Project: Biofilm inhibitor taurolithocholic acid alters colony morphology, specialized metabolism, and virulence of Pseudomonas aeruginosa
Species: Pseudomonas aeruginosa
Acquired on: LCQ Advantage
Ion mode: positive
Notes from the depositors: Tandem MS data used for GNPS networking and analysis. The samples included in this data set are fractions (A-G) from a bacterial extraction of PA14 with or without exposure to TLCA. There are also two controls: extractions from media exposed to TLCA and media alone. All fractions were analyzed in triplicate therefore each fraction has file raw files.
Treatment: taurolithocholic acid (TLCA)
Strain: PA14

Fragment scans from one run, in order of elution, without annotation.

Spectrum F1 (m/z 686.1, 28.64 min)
<pre>
    268.9, 0.08
    285.8, 0.12
    286.6, 0.10
    341.0, 0.09
    342.2, 0.14
    342.9, 0.15
    354.9, 0.06
    355.9, 0.17
    356.8, 0.09
    358.5, 0.81
    359.5, 0.58
    360.4, 0.47
    371.9, 0.06
    372.8, 0.07
    428.8, 0.88
    429.8, 1.00
    430.9, 0.97
    482.1, 0.15
</pre>

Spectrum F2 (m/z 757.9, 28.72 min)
<pre>
    248.8, 0.08
    250.5, 0.04
    267.0, 0.19
    281.0, 0.17
    282.6, 0.15
    284.5, 0.05
    298.5, 1.00
    299.1, 0.05
    341.0, 0.12
    344.6, 0.09
    358.3, 0.22
    385.8, 0.05
    428.6, 0.20
    445.9, 0.06
    455.3, 0.05
    502.8, 0.15
    561.8, 0.05
    562.8, 0.06
</pre>

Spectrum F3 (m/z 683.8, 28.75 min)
<pre>
    298.5, 0.05
    325.1, 0.09
    340.8, 0.05
    354.9, 0.18
    358.5, 0.79
    428.8, 1.00
</pre>

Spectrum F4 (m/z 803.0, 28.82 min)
<pre>
    341.0, 0.15
    354.5, 0.15
    369.0, 0.06
    428.8, 0.53
    502.7, 0.73
    556.1, 0.07
    729.2, 0.37
    730.1, 0.06
    769.8, 1.00
</pre>

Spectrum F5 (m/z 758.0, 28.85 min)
<pre>
    248.5, 0.05
    266.8, 0.16
    281.0, 0.38
    282.6, 0.15
    284.7, 0.13
    298.4, 1.00
    313.9, 0.10
    325.0, 0.06
    340.8, 0.22
    354.7, 0.07
    358.5, 0.50
    414.8, 0.11
    418.5, 0.11
    428.8, 0.31
    502.9, 0.28
</pre>

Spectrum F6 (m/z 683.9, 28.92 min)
<pre>
    325.2, 0.08
    340.9, 0.07
    342.3, 0.05
    354.8, 0.12
    356.7, 0.04
    358.5, 0.71
    428.8, 1.00
</pre>

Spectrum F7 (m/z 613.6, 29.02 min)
<pre>
    200.3, 0.18
    386.3, 0.25
    417.9, 0.25
    418.9, 0.16
    425.9, 0.18
    433.6, 0.17
    436.9, 0.09
    462.9, 0.74
    463.9, 0.14
    494.4, 0.14
    497.4, 0.43
    498.7, 0.37
    566.7, 0.24
    574.0, 0.11
    575.1, 1.00
    576.0, 0.43
    591.1, 0.11
    592.0, 0.23
</pre>

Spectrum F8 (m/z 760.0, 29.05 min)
<pre>
    267.8, 0.13
    280.9, 0.37
    282.0, 0.11
    297.4, 0.12
    298.6, 1.00
    299.6, 0.55
    344.6, 0.11
    357.0, 0.11
    358.4, 0.34
    359.5, 0.24
    360.4, 0.13
    414.9, 0.18
    415.8, 0.12
    428.9, 0.31
    429.8, 0.24
    502.7, 0.28
    503.7, 0.52
    504.7, 0.23
</pre>

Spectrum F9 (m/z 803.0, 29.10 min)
<pre>
    428.5, 0.15
    491.0, 0.07
    503.5, 0.06
    577.8, 0.07
    613.8, 0.10
    675.8, 0.08
    689.4, 0.20
    729.0, 0.59
    769.5, 1.00
</pre>

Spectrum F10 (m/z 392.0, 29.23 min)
<pre>
    112.3, 0.05
    149.0, 1.00
    166.8, 0.52
    260.4, 0.09
    278.7, 0.70
</pre>

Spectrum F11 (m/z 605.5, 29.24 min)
<pre>
    194.8, 0.08
    251.0, 0.13
    278.7, 0.06
    306.3, 0.06
    308.2, 0.08
    311.0, 0.06
    349.2, 0.09
    353.9, 0.09
    362.6, 0.07
    410.0, 0.17
    418.4, 0.10
    425.9, 0.14
    447.0, 0.08
    482.9, 0.23
    493.2, 0.85
    549.3, 0.77
    595.0, 1.00
    596.0, 0.44
</pre>

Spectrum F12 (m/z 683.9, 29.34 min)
<pre>
    238.5, 0.04
    266.9, 0.04
    284.7, 0.06
    340.7, 0.07
    342.5, 0.08
    354.9, 0.19
    358.5, 0.84
    428.8, 1.00
</pre>

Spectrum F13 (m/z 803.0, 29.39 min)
<pre>
    358.6, 0.16
    412.8, 0.19
    531.4, 0.09
    613.6, 0.19
    729.1, 1.00
    730.2, 0.30
    769.7, 0.38
</pre>

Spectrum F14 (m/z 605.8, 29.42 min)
<pre>
    306.5, 0.21
    352.0, 0.11
    353.8, 0.07
    370.1, 0.07
    410.0, 0.13
    417.5, 0.14
    418.7, 0.15
    437.5, 0.16
    464.8, 0.07
    465.6, 0.05
    482.0, 0.05
    482.9, 0.22
    493.3, 0.84
    494.2, 0.05
    514.3, 0.07
    549.3, 0.56
    594.9, 1.00
    596.1, 0.18
</pre>

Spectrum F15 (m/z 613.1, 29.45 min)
<pre>
    184.3, 0.15
    236.4, 0.13
    257.4, 0.31
    356.1, 0.12
    368.7, 0.12
    384.8, 0.15
    385.5, 0.13
    386.5, 0.33
    401.8, 0.19
    417.9, 0.26
    433.2, 0.18
    461.1, 0.16
    462.1, 0.16
    463.0, 0.71
    497.9, 0.19
    498.7, 0.52
    575.0, 1.00
    605.8, 0.16
</pre>

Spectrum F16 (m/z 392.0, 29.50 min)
<pre>
    112.6, 0.07
    149.0, 1.00
    166.8, 0.55
    260.6, 0.14
    278.1, 0.06
    278.8, 0.62
</pre>

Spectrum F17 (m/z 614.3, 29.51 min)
<pre>
    249.9, 0.23
    258.3, 0.27
    305.7, 0.15
    344.8, 0.27
    351.0, 0.29
    357.1, 0.18
    386.6, 0.47
    418.7, 0.33
    462.9, 0.88
    463.9, 0.32
    498.8, 0.17
    500.1, 0.33
    501.7, 0.19
    517.2, 0.19
    569.1, 1.00
    575.0, 0.50
    576.0, 0.62
    583.7, 0.16
</pre>

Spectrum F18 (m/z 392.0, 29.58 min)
<pre>
    149.0, 1.00
    166.7, 0.56
    260.5, 0.16
    278.7, 0.58
    279.7, 0.06
</pre>

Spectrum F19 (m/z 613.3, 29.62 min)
<pre>
    193.4, 0.28
    201.1, 0.25
    305.6, 0.19
    333.0, 0.15
    386.9, 0.18
    417.9, 0.80
    436.9, 0.53
    442.4, 0.15
    462.3, 0.46
    463.0, 1.00
    477.1, 0.16
    481.3, 0.17
    498.6, 0.73
    523.2, 0.34
    557.1, 0.32
    575.0, 0.87
    592.0, 0.16
    610.3, 0.25
</pre>

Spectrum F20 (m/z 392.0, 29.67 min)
<pre>
    149.0, 1.00
    166.8, 0.53
    260.5, 0.20
    278.7, 0.67
</pre>

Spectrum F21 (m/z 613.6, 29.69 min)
<pre>
    193.7, 0.29
    200.8, 0.25
    305.9, 0.20
    325.8, 0.14
    362.1, 0.22
    386.7, 0.22
    417.9, 0.23
    432.8, 0.18
    462.8, 1.00
    464.0, 0.46
    480.7, 0.21
    498.8, 0.61
    524.1, 0.19
    574.5, 0.17
    575.2, 0.65
    576.3, 0.15
    609.8, 0.16
    611.0, 0.19
</pre>

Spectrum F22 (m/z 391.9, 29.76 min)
<pre>
    149.0, 1.00
    166.8, 0.49
    260.4, 0.16
    278.7, 0.60
</pre>

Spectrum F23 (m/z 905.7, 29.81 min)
<pre>
    281.1, 0.10
    282.5, 0.06
    284.9, 0.25
    298.4, 0.10
    312.5, 0.08
    325.1, 0.20
    342.0, 0.24
    344.6, 0.09
    354.8, 0.42
    357.4, 0.08
    358.5, 0.57
    374.6, 0.06
    385.9, 0.04
    428.8, 1.00
    577.3, 0.05
    647.4, 0.10
    756.9, 0.09
    887.6, 0.05
</pre>

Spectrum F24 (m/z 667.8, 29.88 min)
<pre>
    294.9, 0.65
    354.3, 0.63
    367.4, 0.63
    472.2, 1.00
    502.1, 0.29
    607.7, 0.73
    653.3, 0.16
</pre>

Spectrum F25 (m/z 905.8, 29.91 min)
<pre>
    280.9, 0.14
    284.7, 0.06
    298.1, 0.07
    325.1, 0.26
    340.9, 0.13
    342.2, 0.12
    354.8, 0.29
    356.6, 0.09
    358.5, 0.64
    370.3, 0.06
    428.9, 1.00
    575.5, 0.05
    578.7, 0.10
    649.1, 0.07
    869.4, 0.05
    887.6, 0.05
</pre>
